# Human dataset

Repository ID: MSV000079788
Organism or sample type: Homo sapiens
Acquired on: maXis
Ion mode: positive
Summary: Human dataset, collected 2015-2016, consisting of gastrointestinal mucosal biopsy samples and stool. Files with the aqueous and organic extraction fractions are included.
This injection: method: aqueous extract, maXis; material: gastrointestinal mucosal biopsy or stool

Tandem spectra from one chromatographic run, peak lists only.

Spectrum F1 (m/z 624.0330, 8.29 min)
Mz 289.942 Int 11
Mz 331.953 Int 16
Mz 351.958 Int 15
Mz 393.969 Int 36
Mz 413.976 Int 21
Mz 415.971 Int 21
Mz 455.986 Int 30
Mz 475.993 Int 25
Mz 477.988 Int 52
Mz 540.005 Int 129
Mz 541.005 Int 15
Mz 558.015 Int 45
Mz 622.029 Int 999
Mz 624.031 Int 19

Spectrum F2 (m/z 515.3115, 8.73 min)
Mz 50.978 Int 62
Mz 104.107 Int 365
Mz 146.982 Int 236
Mz 162.951 Int 42
Mz 166.920 Int 42
Mz 212.053 Int 47
Mz 215.080 Int 45
Mz 228.966 Int 44
Mz 231.076 Int 52
Mz 239.239 Int 47
Mz 240.101 Int 56
Mz 253.879 Int 49
Mz 254.224 Int 47
Mz 262.847 Int 49
Mz 295.016 Int 42
Mz 307.198 Int 45
Mz 313.272 Int 200
Mz 313.318 Int 47
Mz 314.156 Int 45
Mz 317.098 Int 46
Mz 328.655 Int 44
Mz 334.872 Int 50
Mz 334.955 Int 42
Mz 337.280 Int 45
Mz 459.244 Int 999
Mz 460.251 Int 68
Mz 485.783 Int 48
Mz 515.316 Int 57

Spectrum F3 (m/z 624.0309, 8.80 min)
Mz 289.943 Int 12
Mz 331.953 Int 15
Mz 351.959 Int 13
Mz 393.968 Int 32
Mz 413.977 Int 18
Mz 415.972 Int 20
Mz 455.986 Int 34
Mz 475.991 Int 24
Mz 477.988 Int 47
Mz 540.005 Int 119
Mz 541.006 Int 18
Mz 558.015 Int 44
Mz 622.029 Int 999
Mz 624.032 Int 20

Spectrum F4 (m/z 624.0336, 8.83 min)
Mz 289.945 Int 11
Mz 331.953 Int 17
Mz 351.959 Int 14
Mz 393.969 Int 25
Mz 413.974 Int 18
Mz 415.970 Int 17
Mz 455.987 Int 22
Mz 475.993 Int 26
Mz 477.988 Int 53
Mz 540.005 Int 109
Mz 541.007 Int 12
Mz 558.015 Int 38
Mz 622.029 Int 999
Mz 624.033 Int 23

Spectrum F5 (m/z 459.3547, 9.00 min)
Mz 152.061 Int 108
Mz 161.003 Int 95
Mz 165.087 Int 108
Mz 166.949 Int 95
Mz 168.953 Int 95
Mz 176.951 Int 99
Mz 176.993 Int 101
Mz 179.105 Int 103
Mz 181.047 Int 101
Mz 201.033 Int 106
Mz 205.089 Int 108
Mz 209.016 Int 133
Mz 225.165 Int 95
Mz 237.113 Int 103
Mz 241.032 Int 125
Mz 247.103 Int 115
Mz 253.047 Int 111
Mz 261.033 Int 99
Mz 281.131 Int 95
Mz 287.195 Int 117
Mz 291.089 Int 111
Mz 295.084 Int 101
Mz 327.183 Int 97
Mz 351.414 Int 101
Mz 399.175 Int 175
Mz 417.232 Int 133
Mz 418.184 Int 103
Mz 459.354 Int 999

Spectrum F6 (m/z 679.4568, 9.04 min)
Mz 112.117 Int 40
Mz 140.995 Int 40
Mz 180.083 Int 40
Mz 199.128 Int 43
Mz 201.132 Int 39
Mz 201.211 Int 35
Mz 237.095 Int 47
Mz 284.889 Int 38
Mz 298.117 Int 37
Mz 315.094 Int 38
Mz 399.254 Int 44
Mz 416.920 Int 36
Mz 444.256 Int 40
Mz 469.250 Int 38
Mz 475.215 Int 53
Mz 481.224 Int 41
Mz 483.204 Int 38
Mz 491.519 Int 38
Mz 503.535 Int 40
Mz 508.077 Int 36
Mz 522.783 Int 52
Mz 538.106 Int 37
Mz 540.160 Int 38
Mz 549.201 Int 37
Mz 611.984 Int 43
Mz 631.871 Int 47
Mz 642.453 Int 38
Mz 679.458 Int 999

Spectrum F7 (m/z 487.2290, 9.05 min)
Mz 98.982 Int 83
Mz 104.110 Int 74
Mz 133.086 Int 73
Mz 133.105 Int 67
Mz 142.939 Int 182
Mz 195.005 Int 81
Mz 233.187 Int 73
Mz 240.196 Int 103
Mz 264.080 Int 68
Mz 273.136 Int 89
Mz 297.051 Int 81
Mz 308.719 Int 70
Mz 311.870 Int 68
Mz 313.170 Int 86
Mz 313.274 Int 135
Mz 313.938 Int 70
Mz 323.201 Int 72
Mz 327.291 Int 74
Mz 345.193 Int 72
Mz 367.277 Int 112
Mz 371.166 Int 72
Mz 375.239 Int 72
Mz 383.254 Int 87
Mz 399.166 Int 83
Mz 407.164 Int 68
Mz 441.340 Int 72
Mz 461.407 Int 70
Mz 487.232 Int 999

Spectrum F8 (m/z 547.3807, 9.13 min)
Mz 97.099 Int 42
Mz 125.130 Int 49
Mz 129.090 Int 41
Mz 166.184 Int 44
Mz 183.179 Int 47
Mz 184.074 Int 77
Mz 193.073 Int 42
Mz 224.015 Int 43
Mz 234.976 Int 50
Mz 262.886 Int 44
Mz 277.960 Int 41
Mz 283.174 Int 46
Mz 287.125 Int 47
Mz 289.125 Int 55
Mz 311.000 Int 56
Mz 359.196 Int 66
Mz 368.230 Int 47
Mz 397.151 Int 43
Mz 411.187 Int 52
Mz 417.228 Int 44
Mz 437.203 Int 42
Mz 459.147 Int 53
Mz 465.249 Int 82
Mz 487.232 Int 74
Mz 489.244 Int 51
Mz 494.001 Int 47
Mz 523.111 Int 47
Mz 547.380 Int 999

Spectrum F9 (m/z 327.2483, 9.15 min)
Mz 123.115 Int 123
Mz 131.051 Int 78
Mz 131.103 Int 82
Mz 133.098 Int 91
Mz 138.004 Int 123
Mz 156.993 Int 91
Mz 161.132 Int 97
Mz 176.120 Int 107
Mz 198.096 Int 82
Mz 212.879 Int 76
Mz 213.146 Int 76
Mz 216.912 Int 97
Mz 217.067 Int 97
Mz 220.817 Int 78
Mz 233.859 Int 95
Mz 234.135 Int 86
Mz 235.887 Int 78
Mz 242.067 Int 97
Mz 246.834 Int 79
Mz 248.122 Int 79
Mz 254.082 Int 92
Mz 268.973 Int 79
Mz 280.891 Int 99
Mz 293.158 Int 86
Mz 298.131 Int 78
Mz 319.136 Int 99
Mz 325.198 Int 89
Mz 327.249 Int 999

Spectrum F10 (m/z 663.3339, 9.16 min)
Mz 133.085 Int 55
Mz 143.115 Int 28
Mz 144.080 Int 28
Mz 181.127 Int 29
Mz 184.069 Int 65
Mz 206.883 Int 28
Mz 218.025 Int 29
Mz 285.067 Int 31
Mz 287.145 Int 43
Mz 321.235 Int 28
Mz 335.184 Int 29
Mz 356.170 Int 27
Mz 373.151 Int 28
Mz 380.060 Int 29
Mz 393.283 Int 27
Mz 401.282 Int 27
Mz 407.196 Int 30
Mz 415.108 Int 33
Mz 459.803 Int 28
Mz 474.184 Int 30
Mz 504.364 Int 29
Mz 511.159 Int 29
Mz 543.384 Int 47
Mz 561.376 Int 29
Mz 622.028 Int 34
Mz 624.259 Int 33
Mz 661.396 Int 31
Mz 663.335 Int 999

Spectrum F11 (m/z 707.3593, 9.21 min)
Mz 91.057 Int 73
Mz 95.061 Int 69
Mz 129.104 Int 138
Mz 136.077 Int 197
Mz 184.070 Int 65
Mz 192.102 Int 75
Mz 207.064 Int 63
Mz 220.114 Int 67
Mz 274.113 Int 71
Mz 275.982 Int 65
Mz 283.234 Int 77
Mz 321.940 Int 63
Mz 337.168 Int 67
Mz 369.151 Int 79
Mz 369.188 Int 65
Mz 379.247 Int 61
Mz 390.288 Int 63
Mz 431.189 Int 65
Mz 443.196 Int 67
Mz 454.779 Int 74
Mz 470.331 Int 65
Mz 471.185 Int 65
Mz 490.243 Int 63
Mz 493.160 Int 71
Mz 541.361 Int 63
Mz 589.756 Int 64
Mz 602.803 Int 66
Mz 707.363 Int 999

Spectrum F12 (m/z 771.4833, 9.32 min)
Mz 119.051 Int 97
Mz 120.079 Int 124
Mz 146.064 Int 102
Mz 159.092 Int 108
Mz 170.094 Int 99
Mz 184.101 Int 94
Mz 201.123 Int 210
Mz 219.961 Int 92
Mz 247.212 Int 99
Mz 256.012 Int 112
Mz 323.097 Int 95
Mz 330.102 Int 92
Mz 352.145 Int 118
Mz 366.192 Int 103
Mz 372.180 Int 95
Mz 395.968 Int 97
Mz 413.215 Int 94
Mz 434.071 Int 95
Mz 435.183 Int 113
Mz 457.164 Int 110
Mz 472.169 Int 118
Mz 496.746 Int 129
Mz 503.191 Int 97
Mz 560.372 Int 95
Mz 590.292 Int 129
Mz 735.032 Int 102
Mz 762.757 Int 95
Mz 771.482 Int 999

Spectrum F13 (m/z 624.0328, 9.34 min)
Mz 331.952 Int 17
Mz 351.959 Int 12
Mz 393.969 Int 27
Mz 413.975 Int 18
Mz 415.972 Int 24
Mz 455.986 Int 32
Mz 475.992 Int 26
Mz 477.988 Int 41
Mz 540.005 Int 112
Mz 541.008 Int 18
Mz 558.016 Int 40
Mz 622.029 Int 999
Mz 624.032 Int 20

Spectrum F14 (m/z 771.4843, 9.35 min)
Mz 136.077 Int 91
Mz 150.055 Int 55
Mz 153.063 Int 64
Mz 153.102 Int 69
Mz 196.850 Int 57
Mz 214.052 Int 69
Mz 226.116 Int 70
Mz 228.146 Int 65
Mz 234.014 Int 62
Mz 247.147 Int 74
Mz 247.228 Int 56
Mz 252.882 Int 59
Mz 263.141 Int 67
Mz 280.977 Int 63
Mz 308.199 Int 63
Mz 319.250 Int 59
Mz 357.147 Int 63
Mz 428.232 Int 66
Mz 443.418 Int 58
Mz 496.924 Int 61
Mz 501.249 Int 74
Mz 531.170 Int 56
Mz 564.048 Int 58
Mz 604.698 Int 63
Mz 683.017 Int 69
Mz 693.471 Int 68
Mz 768.543 Int 67
Mz 771.484 Int 999

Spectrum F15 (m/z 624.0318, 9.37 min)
Mz 289.941 Int 16
Mz 331.954 Int 15
Mz 351.960 Int 11
Mz 393.969 Int 29
Mz 413.976 Int 16
Mz 415.971 Int 25
Mz 455.986 Int 30
Mz 457.980 Int 10
Mz 475.993 Int 28
Mz 477.988 Int 54
Mz 540.005 Int 122
Mz 541.008 Int 13
Mz 558.014 Int 37
Mz 622.028 Int 999
Mz 624.032 Int 21

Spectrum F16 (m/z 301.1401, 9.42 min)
Mz 119.002 Int 188
Mz 121.014 Int 999
Mz 136.930 Int 238
Mz 137.007 Int 505
Mz 149.024 Int 130
Mz 153.001 Int 311
Mz 154.938 Int 139
Mz 155.001 Int 107
Mz 155.016 Int 245
Mz 155.881 Int 110
Mz 156.030 Int 113
Mz 158.187 Int 134
Mz 171.013 Int 494
Mz 191.006 Int 113
Mz 192.961 Int 120
Mz 203.097 Int 223
Mz 210.960 Int 128
Mz 219.086 Int 262
Mz 219.127 Int 135
Mz 221.102 Int 118
Mz 228.973 Int 211
Mz 237.096 Int 157
Mz 241.968 Int 108
Mz 258.243 Int 108
Mz 269.962 Int 112
Mz 285.172 Int 152
Mz 298.345 Int 144
Mz 299.347 Int 957

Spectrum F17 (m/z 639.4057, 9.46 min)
Mz 104.110 Int 27
Mz 139.035 Int 30
Mz 157.013 Int 31
Mz 164.992 Int 33
Mz 184.072 Int 136
Mz 186.084 Int 27
Mz 210.949 Int 30
Mz 219.148 Int 40
Mz 221.982 Int 30
Mz 224.876 Int 29
Mz 226.943 Int 28
Mz 232.026 Int 34
Mz 254.059 Int 29
Mz 266.816 Int 30
Mz 270.004 Int 28
Mz 270.070 Int 30
Mz 297.061 Int 46
Mz 363.261 Int 27
Mz 363.825 Int 27
Mz 365.123 Int 46
Mz 381.117 Int 34
Mz 452.124 Int 32
Mz 455.979 Int 51
Mz 503.333 Int 29
Mz 561.403 Int 51
Mz 561.516 Int 28
Mz 601.408 Int 41
Mz 639.404 Int 999

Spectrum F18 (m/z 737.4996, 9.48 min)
Mz 129.101 Int 43
Mz 133.082 Int 44
Mz 143.082 Int 28
Mz 148.063 Int 27
Mz 155.091 Int 25
Mz 177.121 Int 28
Mz 206.061 Int 31
Mz 227.069 Int 28
Mz 229.116 Int 28
Mz 267.177 Int 32
Mz 298.910 Int 32
Mz 309.194 Int 25
Mz 316.160 Int 31
Mz 319.129 Int 34
Mz 354.057 Int 30
Mz 418.005 Int 27
Mz 424.753 Int 26
Mz 429.099 Int 27
Mz 449.546 Int 28
Mz 457.151 Int 33
Mz 459.300 Int 31
Mz 461.219 Int 30
Mz 518.144 Int 39
Mz 639.146 Int 27
Mz 677.004 Int 32
Mz 694.360 Int 27
Mz 735.942 Int 26
Mz 737.499 Int 999

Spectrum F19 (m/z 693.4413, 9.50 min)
Mz 80.995 Int 16
Mz 110.067 Int 17
Mz 122.094 Int 16
Mz 123.043 Int 20
Mz 147.102 Int 16
Mz 184.064 Int 20
Mz 188.099 Int 18
Mz 224.136 Int 17
Mz 279.058 Int 17
Mz 301.127 Int 55
Mz 339.124 Int 17
Mz 352.094 Int 20
Mz 363.206 Int 17
Mz 386.943 Int 17
Mz 396.970 Int 16
Mz 433.076 Int 21
Mz 462.808 Int 17
Mz 487.261 Int 16
Mz 540.979 Int 18
Mz 544.063 Int 16
Mz 548.006 Int 16
Mz 549.361 Int 18
Mz 599.062 Int 17
Mz 623.490 Int 17
Mz 629.121 Int 19
Mz 642.125 Int 16
Mz 690.969 Int 16
Mz 693.441 Int 999

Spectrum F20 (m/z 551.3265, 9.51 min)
Mz 152.098 Int 19
Mz 156.068 Int 38
Mz 180.931 Int 20
Mz 184.064 Int 141
Mz 186.078 Int 22
Mz 187.019 Int 22
Mz 200.094 Int 20
Mz 218.065 Int 28
Mz 258.854 Int 20
Mz 295.123 Int 26
Mz 301.928 Int 27
Mz 302.126 Int 19
Mz 303.128 Int 18
Mz 337.870 Int 24
Mz 342.287 Int 18
Mz 363.040 Int 20
Mz 402.765 Int 19
Mz 425.187 Int 29
Mz 445.824 Int 20
Mz 446.168 Int 21
Mz 461.235 Int 25
Mz 465.220 Int 22
Mz 472.553 Int 19
Mz 493.209 Int 20
Mz 529.501 Int 23
Mz 536.347 Int 21
Mz 548.909 Int 19
Mz 551.327 Int 999

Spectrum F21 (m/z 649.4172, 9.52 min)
Mz 142.081 Int 12
Mz 166.084 Int 16
Mz 178.108 Int 12
Mz 184.063 Int 167
Mz 185.070 Int 24
Mz 209.087 Int 12
Mz 215.044 Int 14
Mz 215.221 Int 13
Mz 272.837 Int 12
Mz 279.041 Int 20
Mz 301.130 Int 26
Mz 320.141 Int 13
Mz 330.852 Int 12
Mz 339.145 Int 15
Mz 339.265 Int 14
Mz 371.198 Int 14
Mz 372.161 Int 12
Mz 375.242 Int 17
Mz 378.869 Int 12
Mz 384.679 Int 14
Mz 394.132 Int 12
Mz 413.115 Int 12
Mz 475.054 Int 12
Mz 496.967 Int 16
Mz 590.284 Int 13
Mz 598.256 Int 14
Mz 639.956 Int 13
Mz 649.418 Int 999

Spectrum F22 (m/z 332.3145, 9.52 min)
Mz 56.926 Int 29
Mz 91.050 Int 151
Mz 92.053 Int 31
Mz 95.080 Int 34
Mz 101.918 Int 33
Mz 118.074 Int 31
Mz 119.080 Int 52
Mz 120.082 Int 29
Mz 135.025 Int 29
Mz 136.108 Int 28
Mz 154.931 Int 31
Mz 175.102 Int 30
Mz 180.082 Int 47
Mz 197.855 Int 34
Mz 202.178 Int 32
Mz 227.127 Int 29
Mz 227.859 Int 31
Mz 235.190 Int 31
Mz 239.739 Int 30
Mz 239.837 Int 29
Mz 240.255 Int 814
Mz 241.260 Int 154
Mz 271.182 Int 29
Mz 289.173 Int 28
Mz 308.875 Int 34
Mz 311.687 Int 33
Mz 325.093 Int 28
Mz 332.314 Int 999

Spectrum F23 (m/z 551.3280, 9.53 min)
Mz 104.103 Int 73
Mz 124.995 Int 50
Mz 128.989 Int 45
Mz 133.080 Int 56
Mz 156.069 Int 63
Mz 156.960 Int 54
Mz 168.960 Int 44
Mz 184.065 Int 185
Mz 187.086 Int 52
Mz 192.945 Int 48
Mz 198.963 Int 49
Mz 215.070 Int 53
Mz 301.127 Int 75
Mz 302.132 Int 60
Mz 367.804 Int 48
Mz 371.141 Int 49
Mz 373.187 Int 52
Mz 381.279 Int 44
Mz 399.088 Int 51
Mz 403.116 Int 45
Mz 409.724 Int 48
Mz 450.187 Int 49
Mz 461.247 Int 71
Mz 470.175 Int 44
Mz 473.307 Int 46
Mz 477.268 Int 47
Mz 493.213 Int 63
Mz 551.328 Int 999

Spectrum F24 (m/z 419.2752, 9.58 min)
Mz 137.055 Int 26
Mz 142.056 Int 25
Mz 154.937 Int 26
Mz 171.060 Int 24
Mz 184.074 Int 30
Mz 191.237 Int 38
Mz 195.075 Int 24
Mz 200.214 Int 37
Mz 206.995 Int 24
Mz 216.110 Int 26
Mz 216.221 Int 25
Mz 235.027 Int 25
Mz 265.040 Int 26
Mz 271.188 Int 24
Mz 289.198 Int 27
Mz 293.133 Int 106
Mz 294.138 Int 38
Mz 295.200 Int 24
Mz 297.054 Int 25
Mz 299.911 Int 24
Mz 308.359 Int 27
Mz 313.058 Int 29
Mz 314.214 Int 28
Mz 331.239 Int 40
Mz 335.155 Int 26
Mz 339.218 Int 63
Mz 372.180 Int 27
Mz 419.274 Int 999

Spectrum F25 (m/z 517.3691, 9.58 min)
Mz 99.988 Int 9
Mz 130.969 Int 8
Mz 136.932 Int 8
Mz 164.987 Int 7
Mz 176.069 Int 7
Mz 184.072 Int 8
Mz 206.235 Int 8
Mz 217.152 Int 7
Mz 233.192 Int 11
Mz 234.188 Int 7
Mz 272.082 Int 7
Mz 276.963 Int 7
Mz 295.313 Int 8
Mz 301.014 Int 7
Mz 313.269 Int 8
Mz 316.210 Int 8
Mz 349.803 Int 7
Mz 383.179 Int 7
Mz 395.718 Int 7
Mz 423.219 Int 7
Mz 431.875 Int 10
Mz 456.552 Int 7
Mz 473.820 Int 8
Mz 482.068 Int 7
Mz 485.062 Int 7
Mz 488.993 Int 10
Mz 515.668 Int 7
Mz 517.369 Int 999

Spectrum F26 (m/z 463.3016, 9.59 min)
Mz 98.996 Int 53
Mz 119.092 Int 71
Mz 121.064 Int 63
Mz 129.052 Int 64
Mz 130.999 Int 51
Mz 142.057 Int 93
Mz 155.008 Int 58
Mz 156.073 Int 66
Mz 186.088 Int 57
Mz 209.048 Int 54
Mz 224.983 Int 53
Mz 246.129 Int 53
Mz 246.925 Int 52
Mz 261.087 Int 59
Mz 265.124 Int 54
Mz 292.304 Int 55
Mz 294.313 Int 545
Mz 295.311 Int 65
Mz 300.869 Int 51
Mz 301.010 Int 52
Mz 312.320 Int 167
Mz 323.261 Int 51
Mz 337.155 Int 94
Mz 359.189 Int 59
Mz 392.296 Int 161
Mz 407.176 Int 57
Mz 448.316 Int 52
Mz 463.301 Int 999

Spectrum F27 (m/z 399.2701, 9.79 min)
Mz 115.963 Int 644
Mz 117.959 Int 210
Mz 117.978 Int 152
Mz 119.954 Int 212
Mz 133.972 Int 147
Mz 137.025 Int 137
Mz 168.984 Int 141
Mz 172.989 Int 139
Mz 173.994 Int 143
Mz 215.888 Int 166
Mz 224.986 Int 139
Mz 243.104 Int 137
Mz 261.129 Int 139
Mz 264.138 Int 145
Mz 270.315 Int 150
Mz 270.913 Int 154
Mz 294.801 Int 152
Mz 309.124 Int 179
Mz 312.947 Int 135
Mz 313.937 Int 150
Mz 316.977 Int 237
Mz 332.952 Int 247
Mz 336.988 Int 154
Mz 341.258 Int 185
Mz 353.956 Int 145
Mz 359.158 Int 141
Mz 373.964 Int 175
Mz 399.271 Int 999

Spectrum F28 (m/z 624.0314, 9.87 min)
Mz 269.938 Int 11
Mz 289.943 Int 12
Mz 331.952 Int 19
Mz 351.959 Int 18
Mz 393.969 Int 27
Mz 413.977 Int 22
Mz 415.972 Int 22
Mz 455.986 Int 31
Mz 475.992 Int 34
Mz 477.988 Int 63
Mz 540.005 Int 125
Mz 541.007 Int 17
Mz 558.015 Int 43
Mz 622.029 Int 999
Mz 624.033 Int 21

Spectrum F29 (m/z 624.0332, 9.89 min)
Mz 289.942 Int 12
Mz 331.952 Int 18
Mz 351.959 Int 11
Mz 393.969 Int 32
Mz 413.975 Int 18
Mz 415.971 Int 23
Mz 455.987 Int 20
Mz 457.980 Int 13
Mz 475.992 Int 30
Mz 477.989 Int 61
Mz 540.004 Int 128
Mz 541.006 Int 19
Mz 558.016 Int 39
Mz 622.029 Int 999
Mz 624.031 Int 21

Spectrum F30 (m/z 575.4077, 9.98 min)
Mz 155.012 Int 67
Mz 177.110 Int 58
Mz 184.071 Int 67
Mz 223.026 Int 69
Mz 266.292 Int 59
Mz 266.888 Int 68
Mz 272.880 Int 71
Mz 276.114 Int 82
Mz 284.171 Int 71
Mz 297.966 Int 72
Mz 301.059 Int 71
Mz 305.083 Int 84
Mz 333.905 Int 62
Mz 337.225 Int 63
Mz 347.216 Int 62
Mz 357.883 Int 57
Mz 360.116 Int 60
Mz 387.278 Int 60
Mz 426.061 Int 70
Mz 437.740 Int 69
Mz 440.151 Int 59
Mz 447.222 Int 63
Mz 490.031 Int 61
Mz 493.285 Int 63
Mz 495.291 Int 117
Mz 515.264 Int 77
Mz 526.845 Int 57
Mz 575.410 Int 999

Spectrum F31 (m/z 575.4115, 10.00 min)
Mz 98.919 Int 69
Mz 104.916 Int 68
Mz 108.057 Int 67
Mz 133.098 Int 53
Mz 138.053 Int 56
Mz 149.097 Int 60
Mz 166.981 Int 57
Mz 169.059 Int 66
Mz 177.968 Int 53
Mz 184.068 Int 109
Mz 192.951 Int 54
Mz 200.008 Int 62
Mz 260.045 Int 54
Mz 301.140 Int 78
Mz 302.969 Int 56
Mz 306.160 Int 56
Mz 309.208 Int 55
Mz 332.877 Int 69
Mz 350.945 Int 58
Mz 425.479 Int 54
Mz 433.181 Int 55
Mz 447.214 Int 84
Mz 457.198 Int 56
Mz 515.266 Int 91
Mz 526.849 Int 54
Mz 537.225 Int 66
Mz 572.029 Int 56
Mz 575.410 Int 999

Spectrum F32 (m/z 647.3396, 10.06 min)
Mz 131.008 Int 43
Mz 166.060 Int 40
Mz 170.982 Int 46
Mz 174.202 Int 44
Mz 184.073 Int 999
Mz 185.076 Int 65
Mz 191.141 Int 42
Mz 217.081 Int 37
Mz 225.901 Int 42
Mz 239.070 Int 56
Mz 256.913 Int 38
Mz 274.060 Int 42
Mz 324.188 Int 40
Mz 339.126 Int 44
Mz 343.216 Int 42
Mz 348.291 Int 37
Mz 359.893 Int 48
Mz 365.192 Int 37
Mz 394.208 Int 43
Mz 411.133 Int 51
Mz 439.680 Int 38
Mz 453.226 Int 39
Mz 453.965 Int 38
Mz 471.077 Int 38
Mz 494.096 Int 40
Mz 527.388 Int 50
Mz 547.027 Int 38
Mz 647.339 Int 619

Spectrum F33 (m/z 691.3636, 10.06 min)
Mz 114.092 Int 47
Mz 129.065 Int 46
Mz 133.091 Int 47
Mz 160.079 Int 43
Mz 184.073 Int 127
Mz 185.124 Int 52
Mz 195.122 Int 59
Mz 226.177 Int 55
Mz 266.174 Int 44
Mz 292.355 Int 54
Mz 302.150 Int 45
Mz 339.295 Int 59
Mz 367.326 Int 45
Mz 371.004 Int 62
Mz 371.138 Int 43
Mz 383.180 Int 47
Mz 413.033 Int 44
Mz 472.238 Int 47
Mz 479.214 Int 47
Mz 479.505 Int 43
Mz 512.778 Int 47
Mz 572.227 Int 49
Mz 593.828 Int 44
Mz 611.462 Int 43
Mz 617.128 Int 48
Mz 654.398 Int 52
Mz 665.069 Int 48
Mz 691.363 Int 999

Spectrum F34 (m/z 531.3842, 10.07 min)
Mz 103.120 Int 39
Mz 120.079 Int 44
Mz 137.057 Int 52
Mz 150.945 Int 89
Mz 167.031 Int 42
Mz 168.959 Int 41
Mz 171.036 Int 38
Mz 207.001 Int 42
Mz 215.068 Int 44
Mz 246.066 Int 47
Mz 257.825 Int 48
Mz 275.186 Int 40
Mz 284.259 Int 39
Mz 311.119 Int 52
Mz 320.722 Int 38
Mz 328.187 Int 46
Mz 375.809 Int 40
Mz 377.047 Int 63
Mz 392.865 Int 40
Mz 393.026 Int 44
Mz 407.260 Int 44
Mz 448.287 Int 42
Mz 449.270 Int 105
Mz 451.292 Int 44
Mz 471.232 Int 59
Mz 482.307 Int 40
Mz 483.311 Int 39
Mz 531.385 Int 999

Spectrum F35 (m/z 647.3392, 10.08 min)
Mz 95.088 Int 57
Mz 104.110 Int 57
Mz 125.001 Int 66
Mz 133.086 Int 57
Mz 142.033 Int 76
Mz 151.958 Int 61
Mz 165.092 Int 68
Mz 170.055 Int 55
Mz 184.072 Int 967
Mz 185.074 Int 115
Mz 195.066 Int 59
Mz 199.994 Int 67
Mz 327.892 Int 57
Mz 327.931 Int 69
Mz 363.079 Int 55
Mz 381.309 Int 59
Mz 398.987 Int 62
Mz 403.215 Int 74
Mz 413.506 Int 79
Mz 462.706 Int 62
Mz 467.232 Int 60
Mz 473.275 Int 65
Mz 527.398 Int 93
Mz 532.233 Int 59
Mz 544.385 Int 62
Mz 571.042 Int 60
Mz 644.001 Int 56
Mz 647.340 Int 999

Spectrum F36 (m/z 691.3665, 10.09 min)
Mz 159.004 Int 71
Mz 166.061 Int 80
Mz 184.074 Int 212
Mz 203.141 Int 88
Mz 211.119 Int 83
Mz 255.043 Int 92
Mz 283.261 Int 74
Mz 325.173 Int 71
Mz 429.408 Int 95
Mz 448.952 Int 90
Mz 471.254 Int 74
Mz 478.005 Int 77
Mz 497.606 Int 81
Mz 515.259 Int 79
Mz 521.284 Int 80
Mz 531.656 Int 84
Mz 540.006 Int 84
Mz 571.323 Int 84
Mz 589.911 Int 72
Mz 594.167 Int 75
Mz 597.126 Int 72
Mz 602.019 Int 120
Mz 607.762 Int 77
Mz 619.971 Int 102
Mz 651.934 Int 74
Mz 678.945 Int 76
Mz 687.700 Int 72
Mz 691.366 Int 999

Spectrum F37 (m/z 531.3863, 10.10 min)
Mz 129.056 Int 65
Mz 140.995 Int 68
Mz 177.123 Int 67
Mz 179.012 Int 68
Mz 184.074 Int 68
Mz 191.103 Int 74
Mz 195.002 Int 71
Mz 207.002 Int 79
Mz 221.038 Int 82
Mz 225.010 Int 67
Mz 236.960 Int 67
Mz 275.059 Int 64
Mz 307.097 Int 66
Mz 314.945 Int 95
Mz 321.242 Int 140
Mz 341.264 Int 78
Mz 343.219 Int 77
Mz 346.890 Int 71
Mz 354.151 Int 66
Mz 387.196 Int 67
Mz 414.800 Int 65
Mz 420.011 Int 71
Mz 420.182 Int 74
Mz 428.259 Int 65
Mz 492.251 Int 65
Mz 492.794 Int 76
Mz 529.289 Int 66
Mz 531.384 Int 999

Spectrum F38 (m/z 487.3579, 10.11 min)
Mz 133.100 Int 43
Mz 144.099 Int 50
Mz 146.909 Int 37
Mz 156.028 Int 35
Mz 158.048 Int 37
Mz 165.018 Int 33
Mz 173.044 Int 33
Mz 186.971 Int 47
Mz 214.014 Int 36
Mz 245.057 Int 36
Mz 251.077 Int 34
Mz 269.929 Int 33
Mz 276.996 Int 35
Mz 306.185 Int 34
Mz 317.041 Int 34
Mz 328.796 Int 34
Mz 331.210 Int 31
Mz 337.203 Int 36
Mz 339.216 Int 31
Mz 351.246 Int 39
Mz 355.412 Int 38
Mz 387.912 Int 42
Mz 418.208 Int 36
Mz 428.214 Int 40
Mz 438.792 Int 41
Mz 454.067 Int 38
Mz 485.347 Int 40
Mz 487.359 Int 999

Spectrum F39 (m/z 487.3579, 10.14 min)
Mz 124.897 Int 84
Mz 126.026 Int 83
Mz 127.054 Int 101
Mz 150.945 Int 75
Mz 171.099 Int 77
Mz 176.990 Int 79
Mz 178.000 Int 76
Mz 195.119 Int 73
Mz 220.023 Int 75
Mz 222.954 Int 81
Mz 245.219 Int 77
Mz 250.832 Int 88
Mz 279.164 Int 77
Mz 288.146 Int 73
Mz 291.784 Int 93
Mz 312.077 Int 87
Mz 312.920 Int 75
Mz 314.903 Int 76
Mz 315.048 Int 88
Mz 342.053 Int 76
Mz 346.050 Int 93
Mz 405.249 Int 92
Mz 408.256 Int 73
Mz 419.176 Int 116
Mz 428.465 Int 77
Mz 475.240 Int 75
Mz 477.766 Int 76
Mz 487.359 Int 999

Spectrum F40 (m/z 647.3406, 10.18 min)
Mz 126.068 Int 99
Mz 133.079 Int 106
Mz 144.087 Int 104
Mz 177.142 Int 85
Mz 184.077 Int 267
Mz 195.992 Int 99
Mz 253.047 Int 86
Mz 272.870 Int 104
Mz 279.902 Int 85
Mz 285.107 Int 109
Mz 300.907 Int 91
Mz 302.139 Int 104
Mz 341.242 Int 108
Mz 346.727 Int 88
Mz 376.315 Int 123
Mz 400.852 Int 99
Mz 426.148 Int 88
Mz 484.266 Int 129
Mz 504.333 Int 118
Mz 527.399 Int 138
Mz 528.399 Int 174
Mz 545.137 Int 86
Mz 585.059 Int 106
Mz 601.530 Int 91
Mz 629.345 Int 129
Mz 644.247 Int 88
Mz 645.499 Int 99
Mz 647.338 Int 999

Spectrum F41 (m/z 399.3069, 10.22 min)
Mz 97.955 Int 104
Mz 105.986 Int 67
Mz 115.055 Int 86
Mz 115.962 Int 209
Mz 131.974 Int 104
Mz 132.971 Int 107
Mz 149.985 Int 80
Mz 198.896 Int 73
Mz 220.014 Int 75
Mz 229.919 Int 89
Mz 247.932 Int 126
Mz 250.983 Int 70
Mz 254.174 Int 67
Mz 269.929 Int 95
Mz 271.929 Int 103
Mz 285.970 Int 111
Mz 295.965 Int 72
Mz 313.935 Int 79
Mz 333.955 Int 72
Mz 337.992 Int 129
Mz 347.992 Int 86
Mz 351.954 Int 125
Mz 352.018 Int 81
Mz 355.225 Int 92
Mz 357.008 Int 75
Mz 368.001 Int 77
Mz 374.188 Int 70
Mz 399.307 Int 999

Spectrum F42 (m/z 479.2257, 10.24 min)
Mz 115.970 Int 61
Mz 117.956 Int 42
Mz 127.956 Int 47
Mz 133.088 Int 51
Mz 143.905 Int 40
Mz 146.002 Int 51
Mz 151.014 Int 54
Mz 151.111 Int 50
Mz 157.018 Int 44
Mz 162.991 Int 41
Mz 172.945 Int 42
Mz 183.053 Int 45
Mz 209.083 Int 41
Mz 219.060 Int 40
Mz 252.892 Int 45
Mz 271.145 Int 44
Mz 274.119 Int 44
Mz 299.254 Int 45
Mz 301.182 Int 73
Mz 305.924 Int 41
Mz 337.211 Int 47
Mz 347.042 Int 42
Mz 367.196 Int 46
Mz 399.237 Int 47
Mz 411.729 Int 44
Mz 461.048 Int 42
Mz 477.358 Int 46
Mz 479.227 Int 999

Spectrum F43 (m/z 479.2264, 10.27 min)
Mz 113.964 Int 15
Mz 125.950 Int 11
Mz 142.934 Int 12
Mz 151.009 Int 11
Mz 155.041 Int 11
Mz 158.976 Int 11
Mz 192.887 Int 12
Mz 211.058 Int 13
Mz 219.077 Int 15
Mz 221.958 Int 11
Mz 227.051 Int 11
Mz 252.042 Int 11
Mz 267.001 Int 11
Mz 295.040 Int 13
Mz 296.681 Int 12
Mz 296.855 Int 16
Mz 332.925 Int 12
Mz 334.962 Int 11
Mz 335.082 Int 11
Mz 360.229 Int 13
Mz 364.910 Int 12
Mz 368.420 Int 12
Mz 373.055 Int 11
Mz 386.774 Int 11
Mz 396.735 Int 11
Mz 413.170 Int 11
Mz 436.999 Int 15
Mz 479.228 Int 999

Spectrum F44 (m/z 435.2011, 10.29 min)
Mz 94.989 Int 38
Mz 100.956 Int 27
Mz 113.001 Int 178
Mz 129.974 Int 31
Mz 140.998 Int 26
Mz 144.022 Int 30
Mz 149.041 Int 26
Mz 169.024 Int 127
Mz 184.895 Int 27
Mz 194.051 Int 29
Mz 229.079 Int 31
Mz 231.061 Int 30
Mz 247.243 Int 30
Mz 249.813 Int 27
Mz 254.938 Int 36
Mz 266.284 Int 30
Mz 267.199 Int 27
Mz 279.935 Int 27
Mz 305.298 Int 28
Mz 306.171 Int 27
Mz 319.189 Int 35
Mz 352.872 Int 30
Mz 354.948 Int 29
Mz 355.191 Int 33
Mz 362.905 Int 28
Mz 372.218 Int 28
Mz 428.317 Int 39
Mz 435.200 Int 999

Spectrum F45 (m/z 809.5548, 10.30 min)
Mz 101.072 Int 62
Mz 129.108 Int 66
Mz 132.063 Int 59
Mz 184.073 Int 250
Mz 213.085 Int 69
Mz 214.049 Int 75
Mz 226.121 Int 70
Mz 252.096 Int 66
Mz 259.096 Int 61
Mz 261.164 Int 64
Mz 279.267 Int 64
Mz 367.190 Int 92
Mz 401.261 Int 61
Mz 448.265 Int 76
Mz 473.189 Int 91
Mz 479.579 Int 76
Mz 493.804 Int 69
Mz 525.623 Int 72
Mz 555.221 Int 60
Mz 573.424 Int 63
Mz 582.168 Int 63
Mz 589.090 Int 62
Mz 603.320 Int 62
Mz 620.926 Int 64
Mz 670.359 Int 63
Mz 690.873 Int 63
Mz 773.151 Int 60
Mz 809.555 Int 999

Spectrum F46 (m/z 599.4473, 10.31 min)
Mz 139.112 Int 65
Mz 176.067 Int 74
Mz 177.111 Int 85
Mz 189.041 Int 115
Mz 191.042 Int 67
Mz 193.034 Int 65
Mz 198.941 Int 76
Mz 200.008 Int 65
Mz 215.888 Int 85
Mz 221.083 Int 65
Mz 225.126 Int 67
Mz 230.138 Int 87
Mz 233.907 Int 64
Mz 241.084 Int 81
Mz 251.087 Int 74
Mz 257.043 Int 78
Mz 307.863 Int 75
Mz 324.137 Int 76
Mz 341.305 Int 81
Mz 396.118 Int 71
Mz 411.983 Int 64
Mz 416.884 Int 67
Mz 435.053 Int 78
Mz 444.813 Int 74
Mz 471.240 Int 101
Mz 558.002 Int 143
Mz 597.295 Int 209
Mz 599.446 Int 999

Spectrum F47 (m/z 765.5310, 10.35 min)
Mz 159.117 Int 46
Mz 181.066 Int 46
Mz 184.069 Int 146
Mz 186.134 Int 54
Mz 205.103 Int 47
Mz 219.127 Int 45
Mz 233.746 Int 53
Mz 251.005 Int 47
Mz 285.173 Int 160
Mz 301.138 Int 45
Mz 304.176 Int 49
Mz 322.140 Int 66
Mz 323.955 Int 46
Mz 327.208 Int 58
Mz 336.226 Int 51
Mz 371.161 Int 46
Mz 427.749 Int 48
Mz 437.228 Int 52
Mz 452.860 Int 51
Mz 471.340 Int 49
Mz 482.426 Int 46
Mz 488.000 Int 52
Mz 497.806 Int 48
Mz 539.406 Int 46
Mz 563.260 Int 51
Mz 727.523 Int 48
Mz 741.948 Int 47
Mz 765.532 Int 999

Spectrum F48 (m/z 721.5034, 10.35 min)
Mz 149.982 Int 26
Mz 159.086 Int 26
Mz 177.062 Int 27
Mz 184.074 Int 138
Mz 196.989 Int 27
Mz 199.084 Int 27
Mz 248.896 Int 40
Mz 277.162 Int 26
Mz 303.180 Int 55
Mz 310.019 Int 27
Mz 333.128 Int 29
Mz 392.916 Int 26
Mz 400.299 Int 26
Mz 407.240 Int 26
Mz 427.205 Int 34
Mz 478.296 Int 29
Mz 491.243 Int 28
Mz 493.341 Int 26
Mz 496.237 Int 26
Mz 505.311 Int 26
Mz 508.771 Int 27
Mz 539.914 Int 27
Mz 573.124 Int 26
Mz 609.081 Int 29
Mz 622.100 Int 31
Mz 659.334 Int 30
Mz 719.481 Int 26
Mz 721.504 Int 999

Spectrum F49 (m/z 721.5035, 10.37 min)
Mz 115.085 Int 24
Mz 136.063 Int 21
Mz 184.071 Int 97
Mz 185.988 Int 23
Mz 197.101 Int 25
Mz 213.088 Int 25
Mz 230.147 Int 21
Mz 242.954 Int 22
Mz 244.948 Int 27
Mz 267.165 Int 23
Mz 303.188 Int 38
Mz 310.993 Int 27
Mz 323.297 Int 23
Mz 341.242 Int 29
Mz 368.200 Int 24
Mz 385.180 Int 33
Mz 389.205 Int 22
Mz 391.278 Int 24
Mz 434.282 Int 22
Mz 443.259 Int 22
Mz 491.235 Int 27
Mz 497.766 Int 26
Mz 509.249 Int 24
Mz 553.261 Int 32
Mz 627.676 Int 24
Mz 640.162 Int 22
Mz 715.371 Int 22
Mz 721.504 Int 999

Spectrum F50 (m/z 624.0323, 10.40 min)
Mz 289.943 Int 17
Mz 331.954 Int 18
Mz 351.959 Int 12
Mz 393.969 Int 40
Mz 413.976 Int 21
Mz 415.971 Int 23
Mz 455.986 Int 28
Mz 457.981 Int 13
Mz 475.993 Int 27
Mz 477.987 Int 60
Mz 540.005 Int 117
Mz 541.007 Int 13
Mz 558.014 Int 41
Mz 622.029 Int 999
Mz 624.032 Int 23

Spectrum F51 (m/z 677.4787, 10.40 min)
Mz 89.060 Int 22
Mz 149.020 Int 20
Mz 181.180 Int 17
Mz 184.072 Int 81
Mz 185.958 Int 15
Mz 222.130 Int 17
Mz 229.011 Int 20
Mz 232.799 Int 15
Mz 233.032 Int 20
Mz 250.945 Int 19
Mz 343.223 Int 17
Mz 349.174 Int 16
Mz 357.240 Int 22
Mz 402.194 Int 15
Mz 421.519 Int 20
Mz 424.995 Int 15
Mz 433.210 Int 15
Mz 453.237 Int 17
Mz 472.173 Int 15
Mz 473.042 Int 17
Mz 503.293 Int 15
Mz 509.257 Int 20
Mz 512.562 Int 15
Mz 530.769 Int 18
Mz 622.051 Int 19
Mz 623.062 Int 16
Mz 675.494 Int 20
Mz 677.479 Int 999
